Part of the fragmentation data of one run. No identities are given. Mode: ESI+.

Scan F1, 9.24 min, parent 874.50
s, >30%: 850.443	851.452	853.518	868.511	869.514	872.541
m, 10-30%: 577.513	840.487	850.048	852.289	852.455	852.520	852.784	853.024	853.276	853.771	854.028	854.280	855.534	857.014	857.278	857.523	858.312	858.522	858.776	859.278	863.015	863.524	866.281	867.521	870.526	871.515

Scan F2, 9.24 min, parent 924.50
s, >30%: 912.533	913.541	917.496
m, 10-30%: 895.521	896.514	905.797	908.821	909.561	914.547	915.539	918.499	919.527
w, <10%: 902.287	902.545	903.046	903.408	904.047	904.306	905.039	905.273	907.295	908.310	908.565	909.065	909.319	909.896	910.266	910.556	912.040	912.314	914.282	914.802	916.525	921.291	922.024	922.227

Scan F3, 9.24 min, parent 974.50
s, >30%: 939.539	940.563	951.487	951.903	952.267	952.613	952.838	953.547	954.568	955.579	956.565	958.065	958.572	959.566	959.865	959.953	960.236	960.555	961.047	961.870	962.314	963.560	964.345	964.614	964.856	966.572	966.842	967.300	967.510	967.823	968.585	970.098	970.562	971.504	971.828

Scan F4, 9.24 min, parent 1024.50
s, >30%: 983.949	989.620	990.833	992.362	992.955	994.597	995.087	996.280	996.612	1001.016	1001.599	1002.600	1005.159	1005.617	1006.260	1006.641	1010.107	1010.310	1010.953	1011.639	1014.011	1014.335	1014.505	1014.762	1015.004	1015.504	1015.990	1016.588	1017.295	1017.636	1018.626	1020.687	1020.970	1021.516	1022.521	1022.609

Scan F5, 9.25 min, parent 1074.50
s, >30%: 1055.542	1056.554	1059.268	1059.532	1062.632
m, 10-30%: 1045.446	1047.398	1048.331	1052.588	1053.018	1053.271	1053.524	1054.010	1054.335	1054.547	1056.058	1056.368	1056.616	1057.574	1059.016	1059.787	1060.018	1061.649	1062.282	1063.014	1063.276	1063.617	1063.782	1064.013	1064.627	1064.755	1065.529	1067.266	1067.592	1069.272	1069.512

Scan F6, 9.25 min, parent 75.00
s, >30%: 59.051
m, 10-30%: 53.001	61.037	69.045	70.065
w, <10%: 53.039	55.054	58.871	60.049	60.080	72.043	72.081	73.060

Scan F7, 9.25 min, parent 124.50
s, >30%: 58.064	118.086
m, 10-30%: 59.049	59.071	65.038	72.080	73.064	77.037	121.026
w, <10%: 51.022	55.054	56.048	69.065	70.065	81.068	84.043	91.052	93.036	93.057	94.061	102.034	103.049	104.106	105.031	106.066	109.008	109.070	110.058	111.069	113.057	114.066	114.092	115.052	119.087	120.077	122.093

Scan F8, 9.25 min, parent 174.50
s, >30%: 77.037	105.033	135.042	149.021	150.090	162.111
m, 10-30%: 69.068	70.064	72.042	73.064	84.957	85.026	91.053	93.061	103.040	107.046	114.891	115.052	118.073	121.098	130.088	131.077	133.024	133.063	136.044	141.064	141.957	153.061	155.106	156.078	157.080	159.077	163.036	163.122	169.077	170.095

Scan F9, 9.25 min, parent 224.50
s, >30%: 73.063	131.105	207.158
m, 10-30%: 59.047	149.021	170.060	205.159
w, <10%: 77.037	79.054	91.054	93.068	99.078	115.052	117.087	130.062	141.003	144.087	145.101	159.076	160.072	165.052	169.085	173.080	175.131	188.069	201.112	203.137	206.162	209.159	214.091	215.090	217.105	219.057	219.175	220.178	222.117

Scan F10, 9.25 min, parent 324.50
s, >30%: 215.118	241.099	255.116	256.101	283.108	301.125	302.109	317.195
m, 10-30%: 112.896	114.894	133.089	136.076	147.078	152.068	161.113	197.928	212.102	217.098	227.082	227.118	240.086	242.094	257.104	267.112	279.114	283.177	284.104	293.178	304.230	308.179	309.179	311.153	315.094	315.141	317.117	319.142

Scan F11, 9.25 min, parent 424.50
s, >30%: 89.058	133.084	177.111	406.249	414.759	415.257
m, 10-30%: 175.096	195.122	219.121	221.137	243.144	265.161	299.137	327.198	371.228	384.234	392.749	393.245	401.259	402.206	403.211	404.229	406.752	409.189	412.750	413.246	413.287	414.271	421.259	422.196

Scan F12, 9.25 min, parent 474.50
s, >30%: 89.059	133.084	147.066	177.111	341.019	342.017	369.123	429.088	430.090	443.283	445.119	446.121	447.122	448.264	453.210	456.771	457.269	458.277	459.277	462.151	463.170	465.285	466.220
m, 10-30%: 207.034	221.085	281.052	343.013	359.023	393.234	431.087	448.765	459.172	465.201	465.789	466.293	467.245

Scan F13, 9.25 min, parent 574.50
s, >30%: 89.060	133.087	177.114	545.320	553.830	554.337	562.341	567.337	567.835	569.295
m, 10-30%: 155.072	195.124	239.149	243.127	287.153	327.203	331.178	371.229	497.249	545.820	553.223	553.321	554.832	560.328	561.259	562.845	563.356	564.296	564.366	565.290	568.339	570.299	571.290	572.369

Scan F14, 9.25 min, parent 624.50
s, >30%: 89.059	133.085	589.346	589.847	597.862	598.359	606.374	606.874	607.375	608.324	610.184	611.344	616.835	619.873
m, 10-30%: 120.080	166.086	177.111	239.147	283.176	287.148	327.202	331.177	355.070	590.348	598.860	608.829	609.321	611.178	611.861	612.185	613.347	617.336	619.755	620.253	620.373	620.877

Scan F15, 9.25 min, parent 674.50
s, >30%: 120.079	177.088	324.159	611.245	650.404	650.904	654.759	655.265
m, 10-30%: 133.085	235.109	240.132	268.132	382.173	497.199	498.192	528.246	612.235	641.890	642.389	651.408	652.418	654.268	657.302	660.859	663.767	671.317	672.331	672.414	672.912

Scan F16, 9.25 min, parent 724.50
s, >30%: 177.088	324.156	698.790	699.285	699.785	700.281	709.776	710.271	710.772	718.266	718.765
m, 10-30%: 120.081	654.760	655.266	690.280	690.781	700.787	701.280	711.282	713.327	717.380	717.765	719.264	719.403	720.766	721.261	721.766
w, <10%: 497.199	657.283	709.260	722.278

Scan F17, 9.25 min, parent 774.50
s, >30%: 757.365	761.398	762.393
m, 10-30%: 751.236	752.232	756.220	758.240	758.379	758.979	759.231	760.228	763.237	763.424	764.367	764.449	764.717	765.971	766.227	766.473	767.204	767.466	767.711	768.468	769.731	770.232
w, <10%: 756.720	759.733	765.482	766.724	766.983

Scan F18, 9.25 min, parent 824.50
s, >30%: 805.421	806.423
m, 10-30%: 801.390	802.381	807.431	808.451	811.486	822.500
w, <10%: 133.084	797.754	798.241	800.493	803.250	803.387	803.497	804.484	806.993	811.270	812.502	814.494	816.496	817.497	819.741	819.989	820.492	821.764	822.008

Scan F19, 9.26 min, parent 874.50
s, >30%: 850.454	851.453	852.464	868.519	869.524	872.548
m, 10-30%: 852.781	853.029	853.282	853.528	853.776	854.034	854.520	855.529	856.540	857.029	858.305	861.507	863.272	866.528	870.521	871.533
w, <10%: 850.762	857.533	859.518	864.531

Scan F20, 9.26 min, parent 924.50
s, >30%: 912.539	913.546	917.498
m, 10-30%: 895.515	897.559	900.550	902.295	903.060	903.549	908.268	909.550	910.559	911.062	911.544	912.311	914.229	914.547	915.252	918.485	918.555	919.517
w, <10%: 893.809	896.522	900.907	902.791	904.291	904.551	907.303	907.548	908.570	908.814	909.068	909.314	911.311	919.056	919.312

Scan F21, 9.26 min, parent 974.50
s, >30%: 950.564	951.577	952.271	952.585	953.573	954.515	956.561	957.578	958.555	958.846	959.057	959.311	959.591	960.596	961.488	961.581	962.255	962.529	963.525	965.449	966.624	967.006	967.356	967.574	968.295	968.552	969.583	970.560	971.377	972.271

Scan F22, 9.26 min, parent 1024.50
s, >30%: 1000.580	1000.887	1002.596	1011.588	1012.587	1013.996	1014.500	1021.528	1022.499
m, 10-30%: 997.315	1001.568	1001.921	1005.528	1008.237	1010.230	1010.511	1013.042	1013.615	1014.575	1015.307	1015.773	1015.983	1016.816	1017.278	1018.544	1018.618	1019.388	1020.012	1020.614	1022.555

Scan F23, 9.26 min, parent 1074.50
s, >30%: 1055.555	1056.546	1058.765	1059.019	1059.275	1059.525	1062.589	1064.010	1069.268	1070.007
m, 10-30%: 1049.571	1051.523	1052.245	1052.735	1053.266	1053.589	1054.021	1054.326	1054.566	1056.969	1057.579	1058.351	1059.779	1060.028	1060.260	1063.264	1063.517	1063.670	1067.577	1068.523	1069.574	1070.655	1071.333	1072.318

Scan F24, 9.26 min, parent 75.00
s, >30%: 59.052	69.045
m, 10-30%: 61.036
w, <10%: 51.025	53.003	53.039	55.054	58.028	60.044	60.080	70.048	72.082	73.066

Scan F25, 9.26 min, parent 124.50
s, >30%: 58.064	118.085
m, 10-30%: 59.072	65.038	73.064	77.037	105.031	119.086
w, <10%: 53.038	55.052	56.047	59.048	67.054	69.068	70.063	72.043	72.079	74.062	79.053	80.051	83.054	84.043	84.083	91.055	93.058	95.082	104.073	108.076	109.008	110.062	111.063	114.066	114.090	121.027	121.039	122.096

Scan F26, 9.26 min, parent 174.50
s, >30%: 77.037	105.031	135.042	149.021	150.090	162.110
m, 10-30%: 55.054	59.048	70.066	72.043	73.063	93.062	95.084	115.053	116.069	117.063	118.083	119.082	121.068	133.065	135.099	136.045	136.075	146.075	151.098	152.063	155.071	155.105	156.040	157.089	158.095	159.068	162.068	163.037	163.126	170.093

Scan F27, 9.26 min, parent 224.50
s, >30%: 73.065	131.105	205.160	207.158
m, 10-30%: 59.049	91.055	93.070	130.070	149.023	159.066	165.056	170.060	173.083	217.110	220.180	222.117
w, <10%: 77.039	79.055	115.055	117.090	121.065	141.002	145.102	146.059	155.073	161.096	177.048	188.070	189.070	189.143	203.149	206.086	206.165	208.162	219.053	219.176

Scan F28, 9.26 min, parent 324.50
s, >30%: 241.100	255.112	256.097	283.107	295.212	301.125	302.105	317.115	317.192
m, 10-30%: 89.061	98.983	111.118	112.894	133.088	197.932	209.118	210.088	227.081	227.124	228.072	258.088	265.125	277.171	287.229	291.163	297.092	297.144	299.218	302.197	303.121	305.102	313.132	315.151	316.170	318.199	321.134

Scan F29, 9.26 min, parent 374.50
s, >30%: 133.083	149.022	267.001	355.072	360.205	361.177
m, 10-30%: 89.058	112.893	114.893	129.056	147.062	167.033	177.107	199.923	225.098	239.148	269.105	281.054	329.155	341.097	341.182	343.125	345.164	351.154	353.179	353.250	356.076	357.079	359.127	362.158	362.226	363.158	368.128	368.191	371.107	371.240

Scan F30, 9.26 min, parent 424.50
s, >30%: 89.058	133.085	177.111	406.249	414.763	415.261
m, 10-30%: 131.071	199.125	221.140	265.168	287.156	299.139	303.162	341.017	379.231	384.234	392.751	404.229	409.180	411.189	412.748	413.256	414.261	417.171	419.167	419.226	421.258

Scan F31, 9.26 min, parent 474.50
s, >30%: 89.059	133.084	177.113	221.085	341.017	342.017	429.090	430.089	443.288	445.122	446.121	447.123	448.259	456.774	457.279	459.276	462.152	465.285	467.232
m, 10-30%: 147.066	207.033	281.052	299.102	343.023	355.071	369.126	371.123	431.097	447.241	448.767	458.301	459.177	463.229	464.221	465.794	471.266

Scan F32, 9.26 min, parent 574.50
s, >30%: 89.058	133.085	177.111	545.318	553.832	562.342	562.841	567.327	567.834	569.294
m, 10-30%: 239.148	243.123	283.175	331.174	459.275	545.819	551.264	553.253	553.324	554.332	555.258	560.323	561.391	563.248	563.424	564.284	564.359	565.246	570.309	572.350	572.818

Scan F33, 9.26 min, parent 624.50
s, >30%: 89.058	120.079	133.085	166.087	177.110	589.344	597.861	598.362	606.375	606.874	610.182	611.357	619.758	619.871	620.259	620.375
m, 10-30%: 239.147	287.148	313.155	355.069	371.227	497.204	537.218	589.844	607.378	608.326	608.382	608.829	611.189	611.238	611.860	612.188	616.836	617.341	620.756	620.880

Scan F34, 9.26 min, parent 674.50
s, >30%: 120.080	133.086	177.088	324.154	611.248	641.883	642.387	650.397	650.904	654.761	655.265	657.297	663.765	664.401	671.329	672.909
m, 10-30%: 253.119	497.202	633.366	651.406	652.358	652.408	654.280	655.769	657.718	660.863	661.372	661.869	663.900	664.268	672.327	672.417

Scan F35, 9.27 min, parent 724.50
s, >30%: 177.086	324.154	698.790	699.281	699.785	700.283	710.267	718.260
m, 10-30%: 120.081	235.109	498.190	611.245	654.767	655.261	657.297	691.269	700.787	709.256	709.777	710.771	713.338	717.361	717.765	718.759	719.263	721.262	721.771	722.272
w, <10%: 528.249	612.235	708.412	711.283

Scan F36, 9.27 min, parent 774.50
s, >30%: 757.361	761.402	762.406	767.470
m, 10-30%: 751.232	754.466	754.700	756.212	756.459	756.893	757.470	758.228	758.385	758.997	759.234	759.367	760.224	761.243	763.422	765.459	766.736	767.217	767.727	768.472	769.486	769.723	770.228	770.481	770.720	772.482
w, <10%: 750.756

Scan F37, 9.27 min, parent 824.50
s, >30%: 801.388	805.421	806.428	807.433	824.490
m, 10-30%: 802.391	811.498	812.494
w, <10%: 794.250	801.242	803.384	804.732	805.246	807.241	807.730	808.204	808.434	809.474	809.725	813.373	813.512	816.167	818.505	818.739	819.385	820.750	821.261	821.760	822.013	822.242

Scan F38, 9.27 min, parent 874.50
s, >30%: 850.446	851.456	868.513	872.544
m, 10-30%: 852.456	853.279	853.522	853.779	855.505	856.542	857.311	869.511	870.516
w, <10%: 848.784	849.269	852.523	852.770	853.023	854.024	854.279	856.776	857.034	857.542	861.504	866.493	868.263	872.220

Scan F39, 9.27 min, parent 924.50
s, >30%: 912.538	913.541	917.492
m, 10-30%: 895.536	904.802	907.560	909.063	909.319	909.551	914.561	918.523
w, <10%: 893.546	896.516	901.549	902.559	902.794	903.430	904.058	905.559	906.248	907.445	908.080	908.563	908.820	910.235	911.562	911.922	912.063	915.550	916.559	916.812	918.808	919.556	919.795	921.045	921.394

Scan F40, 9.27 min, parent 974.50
s, >30%: 937.324	946.575	951.265	951.599	952.085	953.834	954.523	955.275	955.940	956.576	957.575	958.349	958.574	958.928	960.257	960.590	960.806	961.542	962.324	962.583	963.361	964.587	965.467	965.832	966.000	966.330	966.568	966.822	967.276	967.550	968.067	969.606	970.281	971.072	971.370	972.890

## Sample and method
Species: Homo sapiens
Instrument: TripleTOF 5600+
Clinical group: NASH with hepatocellular carcinoma
Material: serum
Method: SWATH positive mode
Study: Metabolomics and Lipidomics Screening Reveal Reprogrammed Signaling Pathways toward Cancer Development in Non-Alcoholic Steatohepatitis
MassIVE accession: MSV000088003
